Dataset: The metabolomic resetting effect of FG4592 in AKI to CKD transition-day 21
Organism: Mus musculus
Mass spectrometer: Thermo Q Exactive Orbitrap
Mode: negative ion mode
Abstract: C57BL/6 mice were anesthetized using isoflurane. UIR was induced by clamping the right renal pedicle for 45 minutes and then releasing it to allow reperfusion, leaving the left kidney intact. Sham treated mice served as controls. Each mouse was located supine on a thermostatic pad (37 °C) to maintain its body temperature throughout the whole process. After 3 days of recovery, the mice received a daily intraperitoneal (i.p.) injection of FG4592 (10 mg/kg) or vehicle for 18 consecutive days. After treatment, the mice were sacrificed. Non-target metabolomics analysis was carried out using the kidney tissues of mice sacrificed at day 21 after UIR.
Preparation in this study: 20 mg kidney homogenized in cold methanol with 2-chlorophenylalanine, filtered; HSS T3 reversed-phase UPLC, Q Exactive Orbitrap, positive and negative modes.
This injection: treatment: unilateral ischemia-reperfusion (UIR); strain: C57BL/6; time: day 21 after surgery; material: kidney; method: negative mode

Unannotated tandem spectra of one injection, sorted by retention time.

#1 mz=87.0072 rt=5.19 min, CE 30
- tall: 87.007
- medium: 59.012
- short: 59.983

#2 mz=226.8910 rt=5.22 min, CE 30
- tall: 181.071
- medium: 113.984, 120.899, 130.117, 130.983, 158.976, 179.054, 180.058, 183.138, 184.060

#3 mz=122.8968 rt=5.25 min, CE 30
- tall: 94.028
- medium: 66.033, 95.012
- short: 67.028, 79.029, 80.049, 94.979, 96.044, 122.897

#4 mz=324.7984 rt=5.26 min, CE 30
- tall: 116.906, 118.903
- short: 70.293, 77.215, 80.152, 86.184, 106.585, 181.586, 210.399, 221.377

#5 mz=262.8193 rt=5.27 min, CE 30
- tall: 134.893
- medium: 135.893, 136.891
- short: 80.094, 262.821

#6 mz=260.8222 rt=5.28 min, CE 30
- tall: 134.893
- short: 116.905, 132.899, 135.893, 260.822

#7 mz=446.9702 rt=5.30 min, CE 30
- tall: 151.025, 283.069
- medium: 118.903
- short: 94.996, 108.149, 168.989, 177.938, 284.073, 330.981, 436.446

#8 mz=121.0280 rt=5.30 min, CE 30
- tall: 121.028
- medium: 94.028
- short: 61.987, 66.033, 85.918, 93.033

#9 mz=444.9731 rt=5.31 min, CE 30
- tall: 151.025, 283.069
- medium: 116.906
- short: 80.115, 118.932, 160.986, 168.158, 282.064, 284.072, 377.986

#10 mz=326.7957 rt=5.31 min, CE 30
- tall: 118.903
- medium: 116.905, 120.899, 149.045
- short: 83.890, 198.874

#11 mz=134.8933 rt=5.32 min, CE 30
- tall: 92.024, 134.893
- short: 65.013, 93.027, 107.035

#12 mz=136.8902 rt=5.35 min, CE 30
- tall: 93.033, 136.890
- medium: 93.044
- short: 92.049, 94.028, 99.924, 108.044

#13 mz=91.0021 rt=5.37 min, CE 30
- tall: 71.918

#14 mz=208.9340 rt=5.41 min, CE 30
- tall: 121.028
- medium: 54.891, 66.033, 74.023, 78.106, 111.101, 164.070

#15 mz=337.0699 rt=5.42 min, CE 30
- tall: 61.987, 164.071
- medium: 58.789, 92.674, 103.465, 131.531, 140.292, 144.455, 197.573
- short: 86.299

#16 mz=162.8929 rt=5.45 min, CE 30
- tall: 147.044
- medium: 72.007

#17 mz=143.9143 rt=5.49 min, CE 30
- tall: 99.924
- medium: 143.914
- short: 74.023, 83.049, 100.075, 100.924, 101.059, 115.919

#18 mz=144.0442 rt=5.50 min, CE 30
- tall: 99.924
- medium: 100.924, 144.044
- short: 74.023, 83.048, 100.075, 101.059, 102.055, 115.919, 127.039

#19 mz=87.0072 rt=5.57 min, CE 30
- tall: 87.007
- short: 59.012, 69.921

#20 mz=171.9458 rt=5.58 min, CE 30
- tall: 115.919, 171.946
- medium: 74.023, 99.924, 130.086, 154.946
- short: 85.028, 111.079, 127.075, 127.111

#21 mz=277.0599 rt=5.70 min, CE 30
- tall: 121.028
- medium: 81.868, 90.936, 125.034

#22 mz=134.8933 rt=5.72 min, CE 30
- tall: 92.024, 134.893
- short: 99.924, 107.035

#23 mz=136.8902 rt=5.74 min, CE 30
- tall: 93.033, 136.890
- medium: 93.044
- short: 92.049, 94.028, 99.924, 108.044, 109.003

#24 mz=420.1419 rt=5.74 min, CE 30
- tall: 178.050
- medium: 134.060
- short: 179.053

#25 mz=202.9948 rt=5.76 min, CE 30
- tall: 64.951, 131.994, 160.039
- medium: 96.958, 123.044, 175.984
- short: 63.943, 71.990, 120.139, 187.913

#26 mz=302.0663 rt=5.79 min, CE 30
- tall: 61.987
- medium: 125.035, 132.904, 134.045, 158.883
- short: 52.937

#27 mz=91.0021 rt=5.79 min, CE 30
- tall: 52.922, 64.906, 65.013

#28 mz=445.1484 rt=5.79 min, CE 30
- tall: 178.050
- medium: 134.060
- short: 179.053

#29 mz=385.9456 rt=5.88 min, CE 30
- tall: 61.987, 113.023
- medium: 85.028, 110.940, 175.024, 286.974, 322.950
- short: 59.012, 99.007, 103.002

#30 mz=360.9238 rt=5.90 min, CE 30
- tall: 113.023
- medium: 175.024, 286.974, 288.972, 324.948
- short: 85.028, 251.053, 275.025
